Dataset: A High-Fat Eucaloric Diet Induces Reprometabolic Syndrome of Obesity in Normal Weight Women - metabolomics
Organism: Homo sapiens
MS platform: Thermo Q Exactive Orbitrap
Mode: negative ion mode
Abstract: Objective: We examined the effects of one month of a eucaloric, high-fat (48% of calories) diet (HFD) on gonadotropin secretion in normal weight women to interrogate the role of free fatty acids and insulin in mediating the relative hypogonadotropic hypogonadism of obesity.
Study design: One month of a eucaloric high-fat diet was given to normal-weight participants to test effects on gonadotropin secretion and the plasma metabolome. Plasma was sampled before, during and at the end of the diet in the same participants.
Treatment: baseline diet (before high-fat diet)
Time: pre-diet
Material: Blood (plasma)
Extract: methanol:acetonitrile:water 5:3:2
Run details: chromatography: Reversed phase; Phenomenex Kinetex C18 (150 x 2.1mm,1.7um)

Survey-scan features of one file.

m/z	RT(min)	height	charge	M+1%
87.839	3.03	8.3e4	-	-
85.173	3.03	8.2e4	-	-
126.066	3.03	7.9e4	-	-
242.080	3.03	7.2e4	-	-
115.029	3.04	3.4e5	-	-
123.066	3.04	2.7e5	-	-
151.050	3.04	1.9e5	-	-
163.098	3.04	1.3e5	-	-
246.100	3.04	1.3e5	-	-
171.030	3.04	9.2e4	-	-
346.154	3.04	8.8e4	-	-
79.029	3.04	3.1e5	-	-
231.100	3.04	2.1e5	-	-
167.035	3.04	9.6e4	-	-
186.086	3.04	8.7e4	-	-
209.083	3.04	8.4e4	-	-
285.111	3.04	8.1e4	-	-
403.325	3.05	1.8e5	-	-
657.335	3.05	1.3e5	-	-
802.562	3.05	1.2e5	-	-
248.080	3.05	1.2e5	-	-
106.010	3.05	1.9e5	-	-
141.029	3.05	1.0e5	-	-
220.084	3.06	1.1e5	-	-
598.371	3.06	1.1e5	-	-
293.179	3.06	7.9e4	-	-
116.940	3.06	7.6e4	-	-
109.051	3.06	7.3e4	-	-
66.016	3.06	8.1e4	-	-
198.041	3.06	6.4e4	-	-
116.961	3.07	1.5e5	-	-
593.373	3.07	1.5e5	-	-
392.309	3.07	1.3e5	-	-
580.361	3.07	1.0e5	-	-
612.386	3.07	1.0e5	-	-
259.095	3.07	9.7e4	-	-
148.014	3.07	8.7e4	-	-
194.048	3.07	8.6e4	-	-
175.073	3.07	6.9e4	-	-
158.974	3.07	2.3e5	-	-
362.286	3.07	1.6e5	-	-
129.054	3.08	9.8e4	-	-
267.120	3.08	7.4e4	-	-
295.143	3.08	9.3e4	-	-
140.024	3.08	7.3e4	-	-
207.088	3.09	9.8e4	-	-
671.351	3.09	8.2e4	-	-
351.203	3.09	7.1e4	-	-
473.385	3.09	1.3e5	-	-
189.097	3.09	8.7e4	-	-
612.331	3.09	7.3e4	-	-
285.083	3.10	1.2e5	-	-
701.595	3.10	1.1e5	-	-
175.073	3.12	7.9e4	-	-
212.077	3.12	8.9e4	-	-
204.052	3.13	1.0e5	-	-
96.019	3.13	9.3e4	-	-
216.052	3.13	8.0e4	-	-
334.154	3.13	7.8e4	-	-
111.038	3.13	7.7e4	-	-
254.080	3.13	8.5e4	-	-
168.031	3.14	7.5e4	-	-
271.095	3.14	7.3e4	-	-
107.046	3.14	8.4e4	-	-
83.026	3.15	8.1e4	-	-
140.024	3.15	9.6e4	-	-
175.081	3.15	8.4e4	-	-
139.061	3.16	9.4e4	-	-
425.364	3.17	1.4e5	-	-
93.019	3.17	1.1e5	-	-
76.986	3.17	1.1e5	-	-
91.012	3.17	9.2e4	-	-
105.019	3.17	7.3e4	-	-
612.386	3.18	6.9e4	-	-
160.087	3.18	9.0e4	-	-
186.066	3.18	8.0e4	-	-
108.040	3.18	7.2e4	-	-
159.050	3.19	1.0e5	-	-
330.122	3.19	8.1e4	-	-
112.014	3.19	7.2e4	-	-
306.122	3.19	1.2e5	-	-
238.110	3.19	1.1e5	-	-
246.100	3.19	9.9e4	-	-
701.595	3.19	9.3e4	-	-
295.106	3.19	8.0e4	-	-
308.127	3.19	7.9e4	-	-
200.077	3.19	7.2e4	-	-
158.059	3.19	6.3e4	-	-
106.047	3.20	1.0e5	-	-
201.957	3.20	9.8e4	-	-
317.127	3.20	1.6e5	-	-
294.111	3.20	1.3e5	-	-
280.095	3.20	1.1e5	-	-
256.132	3.20	1.0e5	-	-
238.093	3.20	1.0e5	-	-
100.003	3.20	8.9e4	-	-
106.070	3.21	1.5e5	-	-
139.061	3.21	7.5e4	-	-
207.088	3.21	7.2e4	-	-
106.028	3.21	9.1e4	-	-
295.264	3.23	1.2e5	-	-
117.931	3.24	1.5e5	-	-
131.009	3.24	2.3e5	-	-
106.069	3.24	1.8e5	-	-
106.011	3.24	1.4e5	-	-
76.986	3.24	1.2e5	-	-
168.031	3.24	1.0e5	-	-
110.023	3.24	9.5e4	-	-
128.009	3.24	8.4e4	-	-
124.998	3.25	8.8e4	-	-
171.042	3.25	8.5e4	-	-
140.009	3.25	8.2e4	-	-
593.479	3.25	9.1e4	-	-
334.154	3.25	7.9e4	-	-
107.011	3.26	1.5e5	-	-
172.026	3.26	9.3e4	-	-
82.016	3.26	9.2e4	-	-
318.122	3.27	1.6e5	-	-
106.051	3.27	9.3e4	-	-
217.854	3.27	8.5e4	-	-
149.009	3.27	8.4e4	-	-
467.287	3.27	7.6e4	-	-
297.122	3.27	7.2e4	-	-
96.044	3.27	6.5e4	-	-
417.341	3.27	9.0e4	-	-
221.121	3.27	6.4e4	-	-
308.138	3.28	9.1e4	-	-
320.138	3.28	1.7e5	-	-
246.100	3.28	9.6e4	-	-
271.095	3.28	9.3e4	-	-
228.108	3.28	8.3e4	-	-
453.271	3.28	8.3e4	-	-
175.081	3.28	8.1e4	-	-
99.990	3.32	7.1e4	-	-
688.582	3.32	6.9e4	-	-
192.088	3.32	9.9e4	-	-
284.127	3.32	9.8e4	-	-
593.479	3.32	9.0e4	-	-
330.122	3.32	8.8e4	-	-
154.025	3.32	7.5e4	-	-
207.088	3.32	7.4e4	-	-
199.062	3.33	1.7e5	-	-
160.937	3.33	9.1e4	-	-
139.061	3.33	9.1e4	-	-
294.123	3.33	8.6e4	-	-
176.065	3.33	8.3e4	-	-
189.097	3.33	8.1e4	-	-
299.099	3.33	6.3e4	-	-
135.038	3.33	1.5e5	-	-
344.138	3.33	1.4e5	-	-
201.957	3.33	8.7e4	-	-
110.023	3.33	8.4e4	-	-
289.096	3.34	8.6e4	-	-
583.257	3.34	1.6e5	-	-
334.154	3.34	1.1e5	-	-
346.154	3.34	1.1e5	-	-
124.058	3.34	7.4e4	-	-
149.035	3.34	7.3e4	-	-
121.022	3.34	6.5e4	-	-
142.015	3.35	1.3e5	-	-
160.087	3.35	1.0e5	-	-
109.998	3.35	1.0e5	-	-
217.120	3.35	8.4e4	-	-
139.014	3.35	7.9e4	-	-
129.019	3.35	7.0e4	-	-
137.071	3.35	9.7e4	-	-
230.068	3.37	1.2e5	-	-
254.080	3.37	1.1e5	-	-
359.149	3.37	8.6e4	-	-
240.108	3.37	8.3e4	-	-
157.015	3.37	8.0e4	-	-
417.341	3.37	7.8e4	-	-
175.081	3.37	7.4e4	-	-
106.048	3.37	1.1e5	-	-
66.016	3.37	8.0e4	-	-
79.016	3.38	8.6e4	-	-
194.047	3.38	7.7e4	-	-
117.931	3.38	1.1e5	-	-
92.013	3.38	8.5e4	-	-
209.083	3.38	7.4e4	-	-
74.023	3.39	8.6e4	-	-
598.371	3.39	7.5e4	-	-
593.479	3.40	1.5e5	-	-
221.121	3.41	8.3e4	-	-
238.092	3.41	8.3e4	-	-
201.957	3.41	8.1e4	-	-
107.046	3.41	8.1e4	-	-
106.010	3.42	1.7e5	-	-
108.046	3.42	1.6e5	-	-
201.052	3.42	1.1e5	-	-
84.021	3.42	1.1e5	-	-
117.931	3.42	8.3e4	-	-
166.025	3.42	8.1e4	-	-
149.035	3.42	7.6e4	-	-
189.097	3.42	6.9e4	-	-
79.016	3.43	1.2e5	-	-
129.031	3.43	9.2e4	-	-
208.062	3.45	1.8e5	-	-
256.132	3.45	8.0e4	-	-
147.038	3.45	7.7e4	-	-
